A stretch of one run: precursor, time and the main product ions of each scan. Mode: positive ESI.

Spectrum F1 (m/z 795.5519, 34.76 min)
strong (>30%): 795.552
weak (<5%): 123.041 141.091 123.075 213.073 367.369 161.129 133.094 325.132 265.148 424.921 207.151 213.100 301.132 355.140 210.085 111.046 323.272 667.161 307.195 503.318 157.070 227.143 467.397

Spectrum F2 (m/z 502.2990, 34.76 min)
strong (>30%): 105.071 119.087 121.102 107.085 133.099 109.101 131.089 147.117
medium (5-30%): 117.072 111.080 120.085 149.134 213.158 129.053 309.278 113.057 143.084 175.111 168.031 161.099 195.078 179.090 135.115 423.236 158.989 128.066 217.006 108.085

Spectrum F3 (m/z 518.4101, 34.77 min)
strong (>30%): 307.264 109.101 121.103 309.279
medium (5-30%): 133.093 123.115 107.087 135.118 107.051 289.129 308.265 151.153 187.148 310.281 161.130 123.083 105.071 117.067 137.130 147.116 177.121 159.120 253.202 145.104 380.102 102.067 125.095
weak (<5%): 311.290

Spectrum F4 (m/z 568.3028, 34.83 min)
strong (>30%): 100.048
medium (5-30%): 101.056
weak (<5%): 107.087 121.097 163.072 187.111 143.067 325.121 209.094 213.126 123.080 159.117 329.184 259.123 125.059 134.101 123.118 195.099 269.251 147.077 153.126 110.104 266.168 349.234 147.114 243.122 135.121 173.132

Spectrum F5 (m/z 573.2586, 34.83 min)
strong (>30%): 573.256 343.138
medium (5-30%): 501.235 344.143
weak (<5%): 271.120 325.133 502.242 133.098 253.108 485.203 109.102 472.202 159.119 137.127 123.119 199.112 207.136 281.153 183.115 108.054 135.081 503.254 121.067 173.128 193.112 131.090 123.043 311.162

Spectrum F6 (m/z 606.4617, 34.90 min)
strong (>30%): 307.267 309.281 325.127
medium (5-30%): 121.100 308.267 109.102 310.287 266.998 133.088 149.134 341.211 119.085 295.202 283.274 271.116 151.144 135.119 107.087
weak (<5%): 115.075 269.191 281.147 281.054 100.048 185.134 219.093 121.059 153.023 326.123

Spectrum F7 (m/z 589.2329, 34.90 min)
strong (>30%): 123.116 237.159 107.085 325.137 109.103 149.131 249.163 297.199 171.116 309.279 163.110 105.068 149.060 325.217 235.150 243.173 142.083 110.108 459.370 505.324 241.159 220.128 180.109 137.098 125.098 296.179 147.114 281.224

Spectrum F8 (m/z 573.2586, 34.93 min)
strong (>30%): 573.255 343.139
medium (5-30%): 501.236 271.117
weak (<5%): 344.142 502.235 325.125 253.111 131.085 486.200 485.194 290.125 111.079 345.140 457.207 133.088 503.252 159.115 475.204 199.152 121.098 283.154 304.240 100.049 121.061 167.084 173.133 123.075

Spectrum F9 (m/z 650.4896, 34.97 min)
strong (>30%): 309.281 307.264 109.101
medium (5-30%): 308.270 133.092 123.116 135.120 310.281 311.292 137.053 121.100 161.094 107.088 199.137 173.133 311.130 263.150 147.114 123.083
weak (<5%): 137.132 115.057 353.351 149.131 214.131 219.949 395.388 325.126 259.124

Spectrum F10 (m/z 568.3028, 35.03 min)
strong (>30%): 100.048
medium (5-30%): 101.052
weak (<5%): 187.112 119.085 143.067 109.063 105.070 218.091 210.138 113.096 212.154 325.128 166.054 109.103 159.070 161.124 117.086 259.235 171.077 181.155 213.140 222.985 133.096 121.098 107.083 450.231 235.135 361.171

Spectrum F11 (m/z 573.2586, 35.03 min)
strong (>30%): 573.256
medium (5-30%): 343.139 501.237
weak (<5%): 502.239 344.146 271.118 109.101 253.108 325.124 413.179 485.191 247.108 195.083 123.081 345.159 123.116 175.146 291.212 103.034 137.022 111.116 121.101 183.118 109.022 127.073 413.741 254.118 457.201

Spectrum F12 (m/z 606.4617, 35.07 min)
strong (>30%): 307.266 309.280 109.102
medium (5-30%): 308.266 325.126 123.116 107.084 121.101 135.119 310.273 147.101 161.127 271.120 267.000 151.153 123.077 117.091 119.090 221.090 137.130 157.977 105.068 109.067 111.115 125.095 281.046 201.166 133.105

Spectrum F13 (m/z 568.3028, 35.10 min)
strong (>30%): 100.049
medium (5-30%): 101.054
weak (<5%): 117.054 123.079 199.111 112.036 123.045 240.159 109.103 123.116 197.097 243.171 125.060 197.131 314.165 257.184 275.145 289.144 238.121 119.090 252.154 154.050 215.117 137.135 173.133 214.251 251.134 115.073

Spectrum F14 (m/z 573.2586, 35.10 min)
strong (>30%): 573.256 343.138
medium (5-30%): 501.236 344.145 502.231
weak (<5%): 271.117 253.106 325.131 109.099 121.100 345.144 123.116 123.082 105.069 134.085 283.261 413.178 265.156 429.206 101.058 135.119 231.212 161.095 211.142 120.053 100.047 159.115 485.206

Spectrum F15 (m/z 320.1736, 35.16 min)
strong (>30%): 100.049 125.063
medium (5-30%): 101.051 117.050 131.088 106.075 157.094 139.007 119.083 193.121 223.098 142.071 171.111 135.096 192.091 131.031 174.046 185.113 132.048 237.140 100.126 246.108 141.978 137.088 162.096 207.118 123.078 128.067

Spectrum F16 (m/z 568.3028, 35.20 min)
strong (>30%): 100.049
medium (5-30%): 101.049
weak (<5%): 135.117 123.118 125.058 143.073 173.092 325.126 175.116 111.120 203.109 287.152 213.131 135.084 315.193 175.149 407.122 223.113 249.046 255.110 215.111 239.095 191.082 223.151 115.078 127.073 159.080 289.196

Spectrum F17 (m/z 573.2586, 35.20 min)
strong (>30%): 573.257
medium (5-30%): 343.140 501.238 344.142 271.118
weak (<5%): 502.236 325.125 485.208 345.143 253.113 457.203 133.093 223.136 179.140 131.084 479.162 181.100 251.180 109.101 157.103 248.136 503.236 221.129 224.118 413.185 377.170 124.118 159.119

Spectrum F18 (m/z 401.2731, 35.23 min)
strong (>30%): 213.128 171.083
medium (5-30%): 214.132 187.114 175.116 227.145 209.104 159.084 179.087 131.087 284.267 107.087 197.098 283.267 133.103 169.103 172.082 173.090 197.132 200.113 183.081 199.117 165.071 157.081 145.099 265.157 130.073 251.147

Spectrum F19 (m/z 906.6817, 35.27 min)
strong (>30%): 117.092
medium (5-30%): 175.133 115.078 233.175
weak (<5%): 118.095 228.086 101.094 113.058 349.253 119.094 806.004 167.101 109.100 136.980 309.281 133.096 291.217 183.170 571.319 237.059 643.240 211.103 339.142 295.156 195.102 282.691 227.095 495.781

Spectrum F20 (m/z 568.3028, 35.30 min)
strong (>30%): 100.048
medium (5-30%): 101.051 184.075
weak (<5%): 143.079 187.109 223.111 225.132 252.181 207.118 133.093 107.086 181.103 109.100 233.132 321.189 219.117 124.997 195.118 278.171 287.149 123.081 154.073 266.167 247.076 239.159 119.084 199.110 171.118

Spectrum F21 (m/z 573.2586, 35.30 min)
strong (>30%): 573.258
medium (5-30%): 343.139 501.238
weak (<5%): 344.142 271.118 502.239 253.103 485.197 107.088 215.139 325.129 171.122 332.086 457.201 155.108 283.259 273.125 317.162 119.090 251.185 131.087 195.115 109.103 431.238 309.218 371.230 293.231 503.230

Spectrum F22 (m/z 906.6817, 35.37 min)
strong (>30%): 117.091
medium (5-30%): 175.135 233.171 115.078 307.267 283.024 309.277 101.099
weak (<5%): 133.083 118.098 311.184 311.291 299.136 659.506 295.167 628.493 585.136 231.153 320.118 401.209 583.491 849.661 333.277 191.103 421.230 601.925 397.172 225.160

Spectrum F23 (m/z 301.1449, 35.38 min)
strong (>30%): 110.971 108.962 107.087 133.055 143.083 129.072 222.066 109.982 121.063 130.881 177.091 145.017 134.034 106.040 132.082 117.020 118.021 250.133 157.104 145.101
medium (5-30%): 135.049 139.075 147.121 103.051 173.092 112.953 158.984 136.927

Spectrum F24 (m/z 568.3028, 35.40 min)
strong (>30%): 100.048
medium (5-30%): 184.075 101.055 109.101 107.085 125.000
weak (<5%): 143.068 117.054 199.134 113.063 111.116 187.115 200.853 215.135 135.117 305.156 213.127 203.092 325.112 137.136 125.097 119.074 259.146 206.112 169.042 175.109 299.279 185.091

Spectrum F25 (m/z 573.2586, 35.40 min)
strong (>30%): 573.257
medium (5-30%): 343.140 501.238
weak (<5%): 502.242 344.145 325.130 271.119 253.113 345.146 123.115 485.186 457.212 135.121 271.162 127.070 171.110 137.130 100.049 267.152 121.097 125.096 223.162 311.094 503.237 133.100 119.084 529.206 197.133

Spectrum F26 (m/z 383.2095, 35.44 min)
strong (>30%): 129.064 123.030 142.081 105.071 145.103 209.136 119.083 187.116 207.119 109.060 123.074 175.022 241.172 201.102 148.107 219.066 311.103 202.086 150.970 195.110 117.078
medium (5-30%): 150.089 144.094 135.121 212.240 133.059 275.056 265.118

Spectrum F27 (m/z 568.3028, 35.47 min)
strong (>30%): 100.048
medium (5-30%): 184.074 187.112 101.051
weak (<5%): 123.116 105.069 143.073 125.001 117.091 113.059 173.132 283.264 107.087 251.137 217.152 325.149 249.167 199.109 126.898 171.076 145.984 144.091 125.061 145.101 121.099 239.188 110.104 255.134

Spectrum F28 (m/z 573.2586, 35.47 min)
strong (>30%): 573.257
medium (5-30%): 343.140 501.237 344.143
weak (<5%): 271.117 502.246 325.129 503.252 253.101 195.117 211.116 309.176 485.205 345.154 109.098 185.099 283.260 112.047 272.124 199.146 227.106 149.136 133.095 171.117 201.130 289.125 223.154 271.238

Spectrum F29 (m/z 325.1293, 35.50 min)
strong (>30%): 223.118 211.101 183.113 105.070 173.091 143.087 185.089 209.098 121.091 109.096 119.087 125.036 145.005 213.107 249.130 257.115 183.074 111.031 181.073 153.998 139.915 135.111 155.083 179.080 186.223 248.118 163.077 110.977

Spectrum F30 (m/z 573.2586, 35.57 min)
strong (>30%): 573.257 343.140
medium (5-30%): 501.236 502.233
weak (<5%): 271.117 344.140 107.089 485.203 253.103 325.126 413.176 429.199 272.113 119.088 186.078 285.238 117.084 289.120 239.135 345.151 199.150 257.200 259.033 235.155 229.125 149.025 283.141 101.058

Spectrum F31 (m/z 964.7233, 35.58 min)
strong (>30%): 117.091 175.132
medium (5-30%): 115.077 118.096 179.078
weak (<5%): 309.275 176.139 233.179 101.060 531.232 101.096 408.191 372.141 217.201 267.148 143.065 916.627 275.161 125.056 445.356 303.234 397.179 282.276 435.290 159.067 567.359 567.229 191.183

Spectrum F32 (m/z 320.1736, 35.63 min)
strong (>30%): 100.046 273.046 135.041 110.975
medium (5-30%): 122.070 169.100 189.050 109.970 136.925 107.078 120.999 213.016 125.063 171.077 106.028 281.089 121.090 179.109 166.070 207.078 181.108 134.058 193.094 165.074 174.062 100.014 147.097 239.978

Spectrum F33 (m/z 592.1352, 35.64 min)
strong (>30%): 575.107 576.108 481.063
medium (5-30%): 419.107 231.021 325.127 405.029 325.064 251.048 482.073 153.073 499.069 577.114 169.066 310.993 233.035 307.056 343.074 107.087 215.028 302.106
weak (<5%): 109.102 387.026 131.034 226.076 232.026 228.097 463.062

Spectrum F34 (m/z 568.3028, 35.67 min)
strong (>30%): 100.048
medium (5-30%): 227.203 101.051 184.077 109.101
weak (<5%): 187.109 173.136 183.123 104.111 109.029 135.114 143.077 225.137 141.053 133.089 123.118 219.096 364.173 111.081 315.202 179.109 199.105 152.139 182.065 159.117 213.132 153.085 226.063

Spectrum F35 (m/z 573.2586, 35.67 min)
strong (>30%): 573.258 343.140
medium (5-30%): 501.232
weak (<5%): 502.241 271.119 344.139 485.210 253.110 121.103 503.255 325.127 173.135 501.115 101.058 171.109 159.081 123.115 281.189 149.023 197.134 137.056 183.074 345.146 457.206 272.121 257.126 211.152 350.274

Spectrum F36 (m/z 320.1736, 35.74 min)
strong (>30%): 100.048 105.072
medium (5-30%): 101.045 151.137 123.073 121.009 147.084 107.083 109.087 109.031 167.031 226.086 125.058 298.027 127.984 153.059 176.052 202.132 183.072 223.111 235.109 227.955 238.145 133.102 192.099 153.201 240.062 231.074

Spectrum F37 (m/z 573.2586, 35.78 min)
strong (>30%): 573.257 343.141
medium (5-30%): 501.232 344.143
weak (<5%): 271.117 253.109 502.237 485.202 325.129 283.262 123.079 253.182 123.115 173.135 109.101 281.188 147.119 291.212 123.041 111.081 238.170 105.070 276.080 255.240 289.158 181.098 151.112 343.364

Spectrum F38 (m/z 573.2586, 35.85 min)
strong (>30%): 573.258 343.140
medium (5-30%): 501.231 502.237
weak (<5%): 271.117 325.133 344.141 271.195 253.101 123.045 485.202 503.243 108.079 145.102 243.142 172.954 187.150 345.152 216.995 163.107 227.204 429.218 123.078 201.119 269.115 463.149 135.113 265.164

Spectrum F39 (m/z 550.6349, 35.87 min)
strong (>30%): 550.633
medium (5-30%): 298.349 109.102
weak (<5%): 299.356 311.294 199.123 121.101 133.100 207.120 101.054 100.049 183.027 183.135 107.084 203.148 125.063 108.085 111.082 214.265 118.095 245.050 113.060 152.058 325.121 337.204 159.116 197.088 402.217

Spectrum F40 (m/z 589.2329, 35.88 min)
strong (>30%): 213.129 100.048 325.127 325.221 307.210
medium (5-30%): 133.090 225.128 149.100 159.119 214.124 227.147 107.088 171.083 309.287 197.133 265.162 369.262 119.087 193.103 247.200 109.099 251.145 141.095 151.114 519.249 105.072 147.112 308.209

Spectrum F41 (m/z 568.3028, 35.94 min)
strong (>30%): 100.048
medium (5-30%): 101.051
weak (<5%): 293.193 107.084 184.074 161.082 213.128 233.133 338.220 325.129 215.141 139.073 267.139 133.099 104.079 221.135 249.227 177.118 138.041 135.124 109.104 137.098 343.131 513.355 131.088 187.107 301.171 135.082

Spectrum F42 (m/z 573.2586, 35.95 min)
strong (>30%): 573.258
medium (5-30%): 343.137 501.236
weak (<5%): 344.143 271.116 325.127 502.237 109.101 253.106 485.196 213.126 147.080 273.213 125.100 131.081 503.233 325.209 197.132 133.102 289.129 271.199 113.060 211.116 233.152 259.141 345.159 263.141 283.208

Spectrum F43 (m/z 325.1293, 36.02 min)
strong (>30%): 156.092 142.080 111.078 131.043 182.924 103.056 216.151 239.155 142.943 119.087 163.046 109.050 190.112 143.083 109.100 198.102 109.961 115.073 239.065 112.993 139.921 160.083 197.130 144.986 154.086 291.163 137.092 197.093

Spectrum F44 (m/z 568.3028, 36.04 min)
strong (>30%): 100.048
medium (5-30%): 101.050
weak (<5%): 143.072 133.092 171.067 135.116 233.132 283.260 203.138 204.100 184.072 100.127 207.122 229.189 199.119 107.087 159.118 201.137 187.123 258.132 153.067 122.075 197.092 132.085 109.104 120.079 225.114 287.148

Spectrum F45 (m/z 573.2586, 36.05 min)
strong (>30%): 573.258
medium (5-30%): 343.138 501.238
weak (<5%): 344.143 502.239 325.128 271.118 485.200 121.098 345.145 253.102 109.105 148.081 145.101 227.129 107.085 265.159 100.051 211.153 121.061 187.138 413.181 152.064 123.043 133.102 430.209 183.121 161.140

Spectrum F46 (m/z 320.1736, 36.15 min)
strong (>30%): 100.048 121.090
medium (5-30%): 125.056 129.043 131.049 136.084 111.082 143.088 105.018 103.057 179.930 299.151 207.109 172.125 132.055 197.086 182.086 101.058 207.179 141.064 190.072 111.041 144.093 105.070 109.018 211.084 170.993 109.060

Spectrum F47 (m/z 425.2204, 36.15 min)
strong (>30%): 121.102 107.087 109.103 189.161 161.132 183.116 123.120 177.144 145.100 147.116 207.068 120.086 130.163 113.062 265.126 175.118 133.070 111.050 105.072 102.095 123.037 132.100 183.085 160.081 123.073 379.365 205.103 124.029

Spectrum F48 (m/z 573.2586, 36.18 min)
strong (>30%): 573.258
medium (5-30%): 343.141 501.236 271.115
weak (<5%): 325.128 344.143 502.234 253.105 119.088 272.130 109.100 181.101 100.049 485.213 283.261 215.138 195.125 169.101 375.207 115.072 135.115 413.179 206.992 229.157 289.129 112.073 140.074 121.064

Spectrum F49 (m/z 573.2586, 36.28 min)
strong (>30%): 573.258 343.139
medium (5-30%): 501.233 344.143
weak (<5%): 271.119 502.235 325.133 485.207 253.108 283.266 503.228 255.224 107.083 169.094 102.069 121.102 137.098 209.117 289.130 100.044 327.132 185.135 167.069 211.125 155.076 171.113 117.070 201.126

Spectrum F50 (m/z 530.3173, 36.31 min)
strong (>30%): 221.135
medium (5-30%): 179.087 222.137 223.115 247.151 180.091
weak (<5%): 224.119 248.153 265.165 105.002 191.087 205.103 161.138 196.122 209.129 181.097

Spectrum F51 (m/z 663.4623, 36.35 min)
strong (>30%): 495.270 439.208 383.144
medium (5-30%): 311.300 496.274 440.209 309.280 327.082 283.269 367.364 115.081 384.140 497.277 323.297 147.119 323.255 109.099 325.132 137.057 312.292
weak (<5%): 149.136 195.105 269.088 551.336 280.265 113.057 201.065 121.103

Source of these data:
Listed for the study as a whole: Human, Rat, Mouse, Monkey
Mass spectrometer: 6530 QTOF/MS
Time: 4 h
Material: liver microsomes
Study: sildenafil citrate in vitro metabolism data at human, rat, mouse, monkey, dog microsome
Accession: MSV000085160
